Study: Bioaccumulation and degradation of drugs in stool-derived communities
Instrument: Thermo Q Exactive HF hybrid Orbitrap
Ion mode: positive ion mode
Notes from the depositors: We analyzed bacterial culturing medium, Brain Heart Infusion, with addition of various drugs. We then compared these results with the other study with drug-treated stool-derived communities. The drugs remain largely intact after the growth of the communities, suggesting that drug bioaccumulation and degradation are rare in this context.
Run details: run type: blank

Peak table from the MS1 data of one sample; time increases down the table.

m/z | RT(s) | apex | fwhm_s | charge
99.0920 | 103 | 6.0e4 | 2 | -
141.9895 | 103 | 4.9e4 | 5 | -
219.1743 | 103 | 3.5e5 | 12 | -
433.8192 | 103 | 1.3e5 | 10 | -
98.0139 | 103 | 1.1e5 | 14 | -
196.0480 | 103 | 9.2e4 | 8 | -
95.0859 | 103 | 9.0e4 | 3 | -
409.8203 | 103 | 8.8e4 | 20 | -
182.9728 | 103 | 8.4e4 | 5 | -
126.1365 | 103 | 7.4e4 | 2 | -
331.9166 | 103 | 6.7e4 | 3 | -
243.0175 | 103 | 5.9e4 | 3 | -
146.0601 | 103 | 5.6e4 | 3 | -
149.1113 | 104 | 5.2e5 | 3 | -
268.1041 | 104 | 3.3e5 | 5 | -
109.0226 | 104 | 2.9e5 | 16 | -
407.8217 | 104 | 2.0e5 | 22 | -
214.0740 | 104 | 1.1e5 | 19 | -
163.0978 | 104 | 8.2e4 | 11 | -
155.9937 | 104 | 7.2e4 | 7 | -
230.0846 | 104 | 7.1e4 | 10 | -
222.0165 | 104 | 6.7e4 | 9 | -
130.0976 | 104 | 5.9e4 | 4 | -
200.9724 | 104 | 4.9e4 | 4 | -
326.9201 | 104 | 4.0e5 | 19 | -
214.1018 | 104 | 2.3e5 | 4 | -
285.8935 | 104 | 2.2e5 | 21 | -
289.8893 | 104 | 2.1e5 | 14 | -
102.1305 | 104 | 2.0e5 | 3 | -
181.9930 | 104 | 1.3e5 | 9 | -
183.0294 | 104 | 1.2e5 | 5 | -
170.9851 | 104 | 9.5e4 | 16 | -
77.9992 | 104 | 9.4e4 | 10 | -
87.0557 | 104 | 9.4e4 | 22 | -
182.9980 | 104 | 9.1e4 | 8 | -
124.1123 | 104 | 7.6e4 | 5 | -
111.9847 | 104 | 7.0e4 | 14 | -
404.8162 | 104 | 6.6e4 | 6 | -
193.9591 | 104 | 5.8e4 | 3 | -
163.1708 | 104 | 5.0e4 | 2 | -
110.5220 | 105 | 4.1e5 | 9 | -
214.1454 | 105 | 1.8e5 | 10 | -
131.9744 | 105 | 1.7e5 | 24 | -
102.1466 | 105 | 9.9e4 | 14 | -
107.5175 | 105 | 9.1e4 | 3 | -
141.0659 | 105 | 6.9e4 | 5 | -
99.0444 | 105 | 6.7e4 | 7 | -
141.0911 | 105 | 6.6e4 | 6 | -
304.9023 | 105 | 6.0e4 | 6 | -
178.0355 | 105 | 4.9e4 | 5 | -
218.2115 | 105 | 1.7e5 | 6 | -
246.2428 | 105 | 1.3e5 | 15 | -
258.0363 | 105 | 1.1e5 | 3 | -
440.1256 | 105 | 1.1e5 | 4 | -
205.0171 | 105 | 1.1e5 | 15 | -
199.1077 | 105 | 7.6e4 | 14 | -
256.1757 | 105 | 6.4e4 | 4 | -
163.1249 | 105 | 5.2e4 | 5 | -
184.1445 | 105 | 4.6e4 | 4 | -
115.1232 | 105 | 3.4e5 | 16 | -
150.0583 | 105 | 2.8e5 | 7 | -
83.0860 | 105 | 2.2e5 | 3 | -
142.9591 | 105 | 1.6e5 | 18 | -
102.1240 | 105 | 1.3e5 | 5 | -
73.0765 | 105 | 1.3e5 | 11 | -
175.1381 | 105 | 1.1e5 | 2 | -
279.2067 | 105 | 8.3e4 | 8 | -
536.1656 | 105 | 8.0e4 | 4 | -
169.0971 | 105 | 7.4e4 | 6 | -
196.1207 | 105 | 7.0e4 | 2 | -
152.1070 | 105 | 6.3e4 | 7 | -
152.0818 | 105 | 4.6e4 | 5 | -
437.7962 | 106 | 1.9e5 | 20 | -
113.0712 | 106 | 1.3e5 | 21 | -
182.9404 | 106 | 1.1e5 | 15 | -
181.0143 | 106 | 9.2e4 | 5 | -
455.8070 | 106 | 7.4e4 | 16 | -
226.1801 | 106 | 7.1e4 | 10 | -
213.1598 | 106 | 6.9e4 | 4 | -
182.9691 | 106 | 6.6e4 | 7 | -
186.1852 | 106 | 6.3e4 | 17 | -
276.8969 | 106 | 6.0e4 | 6 | -
68.9941 | 106 | 5.4e4 | 5 | -
358.2008 | 106 | 5.0e4 | 2 | -
305.8994 | 106 | 8.2e5 | 27 | -
80.0499 | 106 | 2.2e5 | 21 | -
235.1692 | 106 | 1.0e5 | 7 | -
214.0702 | 106 | 9.7e4 | 13 | -
304.9163 | 106 | 9.1e4 | 22 | -
183.0321 | 106 | 9.0e4 | 12 | -
395.7953 | 106 | 8.9e4 | 13 | -
160.0229 | 106 | 8.8e4 | 6 | -
465.7912 | 106 | 8.2e4 | 15 | -
366.7979 | 106 | 6.1e4 | 7 | -
264.8729 | 106 | 5.3e4 | 5 | -
89.5071 | 107 | 4.1e5 | 19 | -
332.9113 | 107 | 1.6e5 | 20 | -
235.1540 | 107 | 1.2e5 | 28 | -
103.1250 | 107 | 8.7e4 | 9 | -
505.7494 | 107 | 7.0e4 | 12 | -
299.3056 | 107 | 6.2e4 | 4 | -
251.1278 | 107 | 6.0e4 | 5 | -
156.1383 | 107 | 4.5e5 | 26 | -
110.5221 | 107 | 3.1e5 | 9 | -
77.0395 | 107 | 2.3e5 | 5 | -
109.5218 | 107 | 1.4e5 | 16 | -
246.8628 | 107 | 1.4e5 | 16 | -
303.9041 | 107 | 1.2e5 | 26 | -
95.0859 | 107 | 1.1e5 | 5 | -
438.1273 | 107 | 1.0e5 | 4 | -
152.9949 | 107 | 9.8e4 | 29 | -
102.1476 | 107 | 9.7e4 | 8 | -
159.0304 | 107 | 9.5e4 | 36 | -
185.0921 | 107 | 8.2e4 | 11 | -
199.1693 | 107 | 6.5e4 | 12 | -
105.0338 | 107 | 6.3e4 | 9 | -
280.1626 | 107 | 6.3e4 | 7 | -
88.1280 | 107 | 5.3e4 | 3 | -
125.1074 | 107 | 3.4e5 | 16 | -
214.0335 | 107 | 1.7e5 | 4 | -
129.1024 | 107 | 1.1e5 | 13 | -
221.1535 | 107 | 9.7e4 | 9 | -
99.5126 | 107 | 9.7e4 | 3 | -
169.0859 | 107 | 8.2e4 | 5 | -
161.1173 | 107 | 6.9e4 | 8 | -
279.9001 | 107 | 6.8e4 | 3 | -
595.5880 | 107 | 5.5e4 | 4 | -
88.0219 | 107 | 5.1e4 | 3 | -
183.9848 | 108 | 2.0e5 | 5 | -
214.1089 | 108 | 1.3e5 | 28 | -
331.9157 | 108 | 6.5e4 | 3 | -
191.1280 | 108 | 6.5e4 | 23 | -
155.1067 | 108 | 6.5e4 | 21 | -
161.9696 | 108 | 6.3e4 | 3 | -
293.1961 | 108 | 5.9e4 | 4 | -
310.2225 | 108 | 5.5e4 | 9 | -
136.0618 | 108 | 4.0e5 | 76 | -
359.8186 | 108 | 2.9e5 | 18 | -
318.7924 | 108 | 9.2e4 | 20 | -
357.8235 | 108 | 8.0e4 | 9 | -
141.1023 | 108 | 7.4e4 | 3 | -
110.5190 | 108 | 6.6e4 | 7 | -
111.0806 | 108 | 6.0e4 | 2 | -
275.0437 | 108 | 5.7e4 | 12 | -
170.0272 | 108 | 4.4e4 | 6 | -
104.1073 | 109 | 6.1e5 | 4 | -
142.1227 | 109 | 6.1e5 | 28 | -
214.1015 | 109 | 2.5e5 | 13 | -
327.9184 | 109 | 1.9e5 | 19 | -
214.0304 | 109 | 1.4e5 | 7 | -
197.1285 | 109 | 1.2e5 | 19 | -
182.9384 | 109 | 1.0e5 | 6 | -
196.1190 | 109 | 8.9e4 | 7 | -
400.8453 | 109 | 7.4e4 | 8 | -
192.1018 | 109 | 5.9e4 | 8 | -
114.1279 | 109 | 5.7e4 | 4 | -
200.0116 | 109 | 5.6e4 | 4 | -
152.0473 | 109 | 5.5e4 | 7 | -
157.1416 | 109 | 5.4e4 | 6 | -
214.9708 | 109 | 5.3e4 | 4 | -
223.0967 | 109 | 5.3e4 | 8 | -
130.0500 | 109 | 2.7e5 | 25 | -
112.1574 | 109 | 1.9e5 | 3 | -
99.0140 | 109 | 1.2e5 | 8 | -
127.0868 | 109 | 1.1e5 | 9 | -
114.1607 | 109 | 1.0e5 | 3 | -
141.0910 | 109 | 7.7e4 | 3 | -
182.9716 | 109 | 7.2e4 | 9 | -
99.0920 | 109 | 6.4e4 | 14 | -
112.0508 | 109 | 6.1e4 | 3 | -
82.0656 | 110 | 1.5e5 | 20 | -
80.0210 | 110 | 7.8e4 | 19 | -
170.0965 | 110 | 7.5e4 | 36 | -
261.8897 | 110 | 6.0e4 | 4 | -
110.0715 | 110 | 1.5e5 | 26 | -
478.8226 | 110 | 1.2e5 | 26 | -
158.9724 | 110 | 7.0e4 | 15 | -
139.0755 | 110 | 4.2e4 | 3 | -
175.1190 | 110 | 4.1e5 | 25 | -
247.0376 | 110 | 1.0e5 | 21 | -
101.1076 | 110 | 9.1e4 | 19 | -
107.5176 | 110 | 8.3e4 | 6 | -
128.0820 | 110 | 8.1e4 | 2 | -
336.8028 | 110 | 7.4e4 | 18 | -
182.9989 | 110 | 7.0e4 | 14 | -
681.4837 | 110 | 5.5e4 | 7 | -
131.0899 | 110 | 4.5e4 | 4 | -
95.0244 | 110 | 3.6e4 | 3 | -
536.1653 | 111 | 8.3e4 | 16 | -
397.7928 | 111 | 7.3e4 | 5 | -
108.0739 | 111 | 6.7e4 | 5 | -
228.0690 | 111 | 6.6e4 | 3 | -
168.9196 | 111 | 6.4e4 | 8 | -
663.4538 | 111 | 5.7e4 | 7 | -
156.0768 | 111 | 5.1e4 | 5 | -
111.0919 | 111 | 6.5e5 | 14 | -
140.1070 | 111 | 6.3e4 | 6 | -
79.0087 | 111 | 5.4e4 | 5 | -
147.1128 | 112 | 3.5e5 | 28 | -
193.9592 | 112 | 6.5e4 | 7 | -
